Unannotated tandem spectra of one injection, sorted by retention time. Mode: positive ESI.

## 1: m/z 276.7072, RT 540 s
m/z	Relative intensity
105.030	0.17
105.067	0.09
114.090	0.12
144.081	0.06
150.127	0.09
191.084	0.35
192.093	0.74
201.048	0.06
202.079	0.16
203.086	0.22
204.091	0.15
205.102	0.11
220.088	1.00
235.111	0.06

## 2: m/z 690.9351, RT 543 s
m/z	Relative intensity
103.073	0.09
109.073	0.09
133.084	0.35
147.100	0.10
177.111	0.14
187.107	0.10
326.242	0.08
643.835	0.10
665.856	0.11
687.370	0.10
687.870	1.00
688.372	0.63
688.872	0.86
689.372	0.49

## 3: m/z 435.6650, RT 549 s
m/z	Relative intensity
119.084	0.71
135.079	0.37
376.778	0.14
415.212	0.29
418.335	0.18
418.664	0.13
420.337	0.21
420.671	0.27
424.336	0.92
424.671	0.60
425.005	0.39
431.666	0.19
432.000	0.24
435.666	1.00

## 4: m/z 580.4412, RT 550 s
m/z	Relative intensity
100.110	0.37
102.065	0.55
109.074	0.33
124.079	0.28
129.090	0.28
131.088	0.40
133.085	1.00
142.086	0.50
177.112	0.81
196.133	0.25
210.148	0.44
326.243	0.50
340.259	0.47
580.443	0.35

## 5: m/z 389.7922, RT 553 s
m/z	Relative intensity
114.089	0.26
142.085	0.48
196.133	0.27
213.159	0.25
220.168	0.59
227.175	0.10
276.709	1.00
277.210	0.31
326.243	0.73
327.247	0.14
333.251	0.94
333.752	0.33
340.259	0.11
389.793	0.26

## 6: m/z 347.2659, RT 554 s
m/z	Relative intensity
100.110	1.00
114.089	0.25
129.100	0.32
142.084	0.33
157.136	0.15
210.146	0.16
213.159	0.14
227.174	0.69
235.180	0.13
283.714	0.24
290.723	0.20
303.096	0.20
326.242	0.11
340.259	0.84

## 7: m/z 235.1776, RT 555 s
m/z	Relative intensity
103.052	0.16
105.068	1.00
113.035	0.12
128.961	0.19
137.960	0.11
139.085	0.23
148.113	0.12
149.051	0.11
149.906	0.11
169.161	0.10
176.996	0.13
191.084	0.15
202.079	0.15
203.082	0.16

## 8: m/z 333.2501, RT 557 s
m/z	Relative intensity
115.053	0.40
129.101	0.31
142.086	0.44
189.055	0.41
213.159	0.33
220.088	1.00
220.166	0.38
221.089	0.29
235.110	0.23
236.114	0.25
251.038	0.55
253.034	0.35
276.708	0.36
326.242	0.95

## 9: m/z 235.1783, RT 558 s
m/z	Relative intensity
115.053	0.15
165.069	0.09
189.069	0.08
190.077	0.11
191.085	0.81
192.092	0.49
193.096	0.06
202.077	1.00
203.084	0.71
204.090	0.26
205.099	0.06
219.080	0.28
220.088	0.97
221.091	0.15

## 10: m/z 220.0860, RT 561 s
m/z	Relative intensity
165.070	0.10
189.069	0.13
190.077	0.12
191.085	1.00
192.091	0.39
193.096	0.05

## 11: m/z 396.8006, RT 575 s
m/z	Relative intensity
100.110	0.23
114.090	0.34
142.085	0.50
210.149	0.20
213.159	0.19
220.167	0.87
227.175	0.17
276.708	1.00
277.212	0.34
326.243	0.61
333.250	0.40
340.258	0.66
340.758	0.27
396.799	0.33

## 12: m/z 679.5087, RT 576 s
m/z	Relative intensity
129.101	0.79
133.085	0.32
196.134	0.57
214.144	0.48
253.154	0.64
267.170	0.52
271.165	0.37
285.181	0.25
326.243	0.78
342.239	0.42
370.233	1.00
384.249	0.51
483.319	0.36
679.507	0.25

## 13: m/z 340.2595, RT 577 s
m/z	Relative intensity
95.084	0.46
129.100	0.76
203.082	0.30
204.091	0.35
205.100	0.32
218.071	0.30
220.089	1.00
220.168	0.50
231.080	0.34
257.196	0.29
279.101	0.43
280.224	0.40
324.250	0.37
340.263	0.38

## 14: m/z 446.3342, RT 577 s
m/z	Relative intensity
129.102	0.47
142.084	0.50
213.158	0.34
326.244	0.43
340.262	0.33
376.779	0.29
382.964	0.46
383.296	0.37
428.013	0.31
433.681	1.00
434.014	1.00
434.351	0.39
434.682	0.34
444.354	0.33

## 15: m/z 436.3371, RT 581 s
m/z	Relative intensity
157.083	0.98
340.259	0.27
373.963	0.25
374.294	0.35
419.007	0.29
424.664	0.26
425.006	1.00
425.340	0.79
425.677	0.26
429.009	0.27
429.341	0.46
429.680	0.47
434.355	0.28
436.338	0.80

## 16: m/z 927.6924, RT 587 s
m/z	Relative intensity
100.110	0.25
196.132	0.10
210.149	0.14
227.175	0.08
326.244	0.25
340.259	1.00
341.261	0.17
354.275	0.20
439.327	0.09
453.343	0.47
454.346	0.12
467.358	0.12
566.426	0.20
693.527	0.10

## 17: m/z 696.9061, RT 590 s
m/z	Relative intensity
267.169	0.14
285.180	0.08
326.243	0.08
340.261	0.08
384.248	0.28
497.331	0.08
579.349	0.10
685.918	0.28
686.419	0.18
693.901	0.39
694.398	0.32
694.881	0.24
695.384	0.12
696.907	1.00

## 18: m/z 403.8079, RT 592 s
m/z	Relative intensity
100.111	0.29
107.964	0.27
142.083	0.26
227.175	1.00
236.201	0.24
283.716	0.39
284.721	0.32
340.258	0.90
340.763	0.39
347.270	0.50
349.285	0.26
354.269	0.26
401.285	0.41
403.809	0.27

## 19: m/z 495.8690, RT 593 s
m/z	Relative intensity
114.089	0.29
119.085	0.29
122.103	0.21
123.116	0.22
129.102	1.00
130.064	0.33
135.115	0.31
142.085	0.65
255.171	0.23
257.197	0.25
357.145	0.53
385.293	0.24
441.379	0.21
476.808	0.29

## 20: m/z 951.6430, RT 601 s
m/z	Relative intensity
210.149	0.20
313.182	0.13
399.174	0.17
400.246	0.45
401.241	0.14
410.202	0.13
488.177	0.14
575.328	0.17
608.378	1.00
609.385	0.41
610.385	0.16
683.484	0.13
686.305	0.13
759.848	0.14

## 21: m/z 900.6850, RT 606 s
m/z	Relative intensity
196.133	0.11
213.160	0.09
326.243	1.00
327.246	0.19
439.327	0.51
440.330	0.14
552.411	0.21
553.415	0.07
665.495	0.08

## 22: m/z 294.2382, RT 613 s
m/z	Relative intensity
105.032	0.21
115.053	0.38
116.056	0.10
191.085	1.00
192.092	0.46
193.098	0.12
202.078	0.24
203.085	0.38
204.092	0.13
205.100	0.15
220.087	0.81
221.092	0.09
235.110	0.23
294.235	0.09

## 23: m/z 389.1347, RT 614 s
m/z	Relative intensity
105.033	0.33
115.053	0.34
149.023	0.27
187.038	0.26
191.086	0.28
192.090	0.29
204.087	0.33
219.081	0.40
220.084	0.81
259.072	0.27
265.088	0.37
266.088	1.00
288.075	0.35
389.137	0.31

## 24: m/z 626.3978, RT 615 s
m/z	Relative intensity
129.098	0.06
196.132	0.08
262.120	0.06
267.169	0.26
285.181	0.11
349.140	1.00
350.143	0.21
356.256	0.08
384.249	0.40
385.246	0.05
497.331	0.18
519.827	0.09
622.421	0.15
626.406	0.06

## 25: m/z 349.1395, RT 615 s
m/z	Relative intensity
97.097	0.26
99.115	0.42
105.030	0.27
129.109	0.29
133.084	0.86
141.164	0.27
151.097	0.42
152.996	0.24
183.072	0.35
195.122	1.00
202.076	0.30
223.147	0.24
239.129	0.24
349.135	0.29

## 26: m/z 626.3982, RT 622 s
m/z	Relative intensity
171.112	0.25
196.135	0.43
213.158	0.28
267.169	1.00
268.176	0.25
285.177	0.62
326.244	0.80
356.252	0.49
384.247	0.94
385.252	0.38
497.331	0.73
622.394	0.27
623.946	0.30
624.451	0.33

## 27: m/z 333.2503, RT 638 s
m/z	Relative intensity
131.084	0.04
274.252	1.00
275.255	0.23
316.263	0.64
317.266	0.17

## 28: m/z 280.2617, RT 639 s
m/z	Relative intensity
115.052	0.08
121.027	0.08
149.022	0.86
150.025	0.09
191.085	0.51
192.093	0.79
193.096	0.14
202.076	0.13
203.085	0.27
204.092	0.08
205.100	0.12
220.088	1.00
221.092	0.17
235.112	0.08

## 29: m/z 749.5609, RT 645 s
m/z	Relative intensity
129.100	0.11
226.145	0.09
226.947	0.09
320.255	0.24
326.249	0.10
377.064	0.09
380.276	0.92
381.278	0.16
392.278	1.00
393.281	0.22
414.245	0.11
455.308	0.15
564.414	0.08
743.474	0.09

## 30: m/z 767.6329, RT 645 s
m/z	Relative intensity
185.164	0.04
196.132	0.09
213.158	0.12
326.244	1.00
327.247	0.16
439.327	0.38
440.329	0.09
552.411	0.17
553.415	0.06

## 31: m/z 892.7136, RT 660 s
m/z	Relative intensity
185.164	0.04
196.133	0.15
213.159	0.11
326.243	1.00
327.247	0.15
439.327	0.52
440.330	0.10
552.411	0.22
553.415	0.08
665.495	0.07

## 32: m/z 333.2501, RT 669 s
m/z	Relative intensity
95.083	0.23
118.063	0.92
119.066	0.26
129.984	0.31
130.064	1.00
142.087	0.16
150.134	0.20
155.141	0.19
158.062	0.36
170.907	0.13
176.072	0.88
184.892	0.16
296.300	0.13
326.246	0.15

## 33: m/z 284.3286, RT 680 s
m/z	Relative intensity
105.032	0.05
190.079	0.05
191.086	0.38
192.093	0.61
193.097	0.14
202.077	0.17
203.085	0.21
204.090	0.10
205.101	0.12
219.082	0.05
220.087	0.83
221.092	0.14
235.111	0.05
284.330	1.00

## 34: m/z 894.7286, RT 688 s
m/z	Relative intensity
196.133	0.12
210.149	0.08
213.160	0.15
326.243	1.00
327.247	0.21
340.259	0.32
341.263	0.10
439.327	0.35
440.329	0.12
453.343	0.35
552.411	0.12
566.426	0.14
567.430	0.08
679.510	0.06

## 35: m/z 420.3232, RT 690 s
m/z	Relative intensity
107.069	0.11
112.087	0.36
129.018	0.22
140.067	0.24
141.112	0.76
149.023	1.00
160.075	0.30
181.100	0.32
182.103	0.13
185.079	0.15
209.094	0.14
238.120	0.13
329.271	0.42
330.279	0.16

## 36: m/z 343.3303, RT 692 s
m/z	Relative intensity
96.917	0.15
105.029	0.12
106.087	0.14
121.100	0.13
122.055	0.13
131.929	0.14
135.002	0.16
164.145	0.15
187.972	0.17
190.117	0.14
192.091	0.18
212.236	0.15
215.888	0.15
341.265	1.00

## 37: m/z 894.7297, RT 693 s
m/z	Relative intensity
196.133	0.12
213.159	0.09
326.243	1.00
327.247	0.18
439.327	0.53
440.330	0.14
552.411	0.22
553.414	0.07
665.495	0.08

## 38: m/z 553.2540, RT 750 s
m/z	Relative intensity
119.084	0.58
120.087	0.25
121.092	0.03
133.064	0.07
134.067	0.04
135.080	0.03
263.128	0.06
264.131	0.07
419.182	0.05
532.277	0.04
553.256	1.00

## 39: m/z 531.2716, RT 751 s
m/z	Relative intensity
119.084	1.00
120.088	0.15
133.063	0.15
135.079	0.04
141.112	0.06
263.128	0.11
264.129	0.04

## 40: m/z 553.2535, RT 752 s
m/z	Relative intensity
119.084	0.52
120.087	0.19
121.090	0.04
133.063	0.06
135.079	0.05
158.964	0.10
226.950	0.09
263.127	0.16
264.133	0.04
412.184	0.04
419.178	0.04
532.280	0.06
533.279	0.04
553.256	1.00

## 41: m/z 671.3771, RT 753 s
m/z	Relative intensity
141.113	0.35
223.151	0.13
267.123	0.26
323.184	0.31
326.247	0.17
337.292	0.27
342.269	1.00
342.771	0.46
343.272	0.25
343.770	0.15
371.262	0.31
372.265	0.12
415.174	0.14
471.241	0.12

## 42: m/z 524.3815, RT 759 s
m/z	Relative intensity
95.084	0.13
109.101	0.13
239.237	0.47
240.128	0.22
241.021	0.12
313.274	0.50
327.202	0.12
359.244	1.00
359.746	0.60
360.244	0.65
360.741	0.21
405.213	0.19
479.252	0.44
522.594	0.22

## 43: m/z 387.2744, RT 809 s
m/z	Relative intensity
95.084	0.59
109.100	0.71
123.116	0.28
144.951	0.24
148.972	0.62
149.021	0.24
160.991	0.28
168.979	0.29
192.998	0.23
208.996	0.96
241.021	1.00
243.018	0.41
341.305	0.44
368.389	0.40

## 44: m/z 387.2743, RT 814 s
m/z	Relative intensity
95.085	0.19
97.102	0.23
109.100	0.29
143.058	0.48
144.062	0.23
149.023	0.20
184.987	0.23
208.995	0.23
229.076	0.23
241.018	0.19
383.269	1.00
383.302	0.22
384.272	0.68
385.292	0.59

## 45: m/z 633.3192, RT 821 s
m/z	Relative intensity
119.084	0.33
120.087	0.11
133.064	0.02
580.316	0.01
601.293	0.02
633.321	1.00

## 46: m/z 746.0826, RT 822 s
m/z	Relative intensity
141.112	0.24
254.145	0.06
267.268	0.07
381.298	0.68
382.301	1.00
383.303	0.84
384.305	0.16
387.276	0.38
387.777	0.19
388.273	0.20
388.776	0.08
566.432	0.12
566.932	0.08
652.369	0.07

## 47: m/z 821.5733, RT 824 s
m/z	Relative intensity
98.069	0.04
112.085	0.32
119.084	0.56
141.112	1.00
142.115	0.06
679.456	0.05
681.470	0.12
682.473	0.06
722.496	0.14
723.501	0.07

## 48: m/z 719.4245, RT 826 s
m/z	Relative intensity
97.100	0.02
158.964	0.17
226.951	0.35
242.927	0.04
283.263	0.02
311.008	0.02
362.924	0.04
363.249	0.04
365.137	0.02
378.898	0.03
379.911	0.02
381.292	0.03
511.364	0.02
719.427	1.00

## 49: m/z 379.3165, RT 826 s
m/z	Relative intensity
95.083	0.23
99.073	0.20
106.947	0.26
107.964	1.00
109.099	0.60
119.072	0.19
123.113	0.37
141.112	0.53
151.096	0.26
158.961	0.43
175.959	0.19
177.068	0.29
240.901	0.22
379.314	0.43

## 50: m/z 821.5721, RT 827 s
m/z	Relative intensity
112.085	0.29
119.084	0.49
120.088	0.07
141.112	1.00
142.115	0.07
679.455	0.06
681.470	0.14
682.474	0.07
722.497	0.14
723.502	0.08

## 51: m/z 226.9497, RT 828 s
m/z	Relative intensity
96.076	0.30
96.935	1.00
97.942	0.39
108.960	0.36
114.091	0.30
114.948	0.50
116.971	0.23
117.054	0.25
126.966	0.23
137.963	0.64
138.964	0.36
141.934	0.45
141.968	0.23
155.973	0.59

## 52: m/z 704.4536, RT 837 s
m/z	Relative intensity
119.084	0.32
120.087	0.12
121.090	0.01
129.053	0.02
135.078	0.01
158.964	0.03
226.951	0.11
362.926	0.02
419.181	0.01
430.911	0.02
683.478	0.03
704.456	1.00

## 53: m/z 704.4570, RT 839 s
m/z	Relative intensity
119.084	0.35
120.087	0.15
158.965	0.02
226.951	0.09
362.926	0.03
430.914	0.02
683.480	0.03
704.457	1.00

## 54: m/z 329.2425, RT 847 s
m/z	Relative intensity
95.084	0.50
103.075	0.36
109.098	0.23
111.116	0.34
129.987	0.31
173.016	0.18
182.870	0.20
186.223	0.30
194.062	0.21
274.252	0.19
285.279	0.21
316.104	0.20
326.380	0.48
329.242	1.00

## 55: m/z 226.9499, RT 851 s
m/z	Relative intensity
96.936	1.00
97.938	0.22
99.971	0.19
109.966	0.31
114.085	0.20
114.947	0.33
115.953	0.33
126.965	0.20
129.971	0.23
137.963	0.33
139.961	0.20
141.937	0.29
142.936	0.24
165.968	0.32

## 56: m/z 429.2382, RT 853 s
m/z	Relative intensity
158.964	1.00
226.951	0.88
227.956	0.05
311.294	0.08

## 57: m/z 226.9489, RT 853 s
m/z	Relative intensity
96.935	1.00
97.936	0.45
102.949	0.22
112.942	0.22
114.947	0.22
116.970	0.28
124.118	0.18
127.973	0.18
132.954	0.23
137.961	0.77
141.931	0.47
155.973	0.22
156.982	0.18
159.945	0.27

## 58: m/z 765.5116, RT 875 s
m/z	Relative intensity
98.070	0.05
112.085	0.30
119.084	0.45
141.112	1.00
142.114	0.06
226.951	0.08
625.408	0.12
626.413	0.06
666.436	0.12
667.440	0.06

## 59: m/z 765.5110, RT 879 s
m/z	Relative intensity
101.069	0.15
112.085	0.17
119.084	0.35
129.985	0.09
141.112	0.86
158.963	0.35
216.925	0.07
226.951	1.00
283.265	0.07
294.940	0.07
362.925	0.15
430.910	0.16
625.404	0.15
666.434	0.11

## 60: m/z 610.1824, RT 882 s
m/z	Relative intensity
147.064	0.19
149.044	0.13
221.083	0.35
226.950	0.15
239.094	0.14
265.963	0.15
266.998	0.17
281.050	0.29
285.010	0.12
299.061	0.10
355.069	1.00
356.070	0.35
357.067	0.19
400.986	0.10

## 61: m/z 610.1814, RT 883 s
m/z	Relative intensity
147.064	0.16
149.044	0.13
221.084	0.32
226.951	0.09
239.095	0.13
266.999	0.21
281.050	0.24
285.009	0.11
299.062	0.11
355.069	1.00
356.070	0.31
357.068	0.20
400.983	0.13
610.183	0.07

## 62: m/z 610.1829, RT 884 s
m/z	Relative intensity
147.065	0.18
149.044	0.14
221.084	0.41
239.094	0.13
266.999	0.16
281.051	0.26
285.009	0.10
299.062	0.16
355.069	1.00
356.070	0.36
357.068	0.20
400.984	0.12
415.039	0.10
610.184	0.12

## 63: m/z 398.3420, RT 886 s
m/z	Relative intensity
95.084	0.51
101.041	0.19
111.116	0.05
129.986	0.32
137.130	0.12
158.965	0.08
171.120	0.15
188.146	0.07
197.976	0.09
228.232	0.93
229.235	0.17
364.356	0.15
396.418	0.05
398.344	1.00

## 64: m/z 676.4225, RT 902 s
m/z	Relative intensity
119.084	0.19
120.087	0.06
129.987	0.06
135.078	0.04
158.964	0.03
226.951	0.13
239.237	0.05
240.240	0.05
265.963	0.11
385.294	0.03
386.296	0.03
387.301	0.03
655.444	0.03
676.425	1.00

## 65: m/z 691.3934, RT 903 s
m/z	Relative intensity
119.084	0.04
133.083	0.05
158.963	0.06
216.921	0.11
226.951	0.37
265.962	0.09
311.295	0.07
341.301	0.04
352.897	0.05
362.925	0.06
420.887	0.03
498.906	0.03
549.492	0.03
691.397	1.00

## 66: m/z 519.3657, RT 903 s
m/z	Relative intensity
101.068	0.13
107.965	0.40
111.044	0.13
129.987	0.13
133.084	0.17
151.096	0.15
158.964	0.54
184.890	0.12
226.952	1.00
243.940	0.40
318.159	0.16
516.451	0.12
517.365	0.50
517.417	0.16

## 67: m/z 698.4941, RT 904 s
m/z	Relative intensity
119.084	0.39
120.087	0.04
158.964	0.21
226.951	1.00
294.938	0.09
362.926	0.21
430.913	0.15
694.568	0.04

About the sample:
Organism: Xenorhabdus
Acquired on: impact
Preparation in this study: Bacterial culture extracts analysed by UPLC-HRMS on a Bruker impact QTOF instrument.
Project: Xenorhabdus Photorhabdus GoetheUni
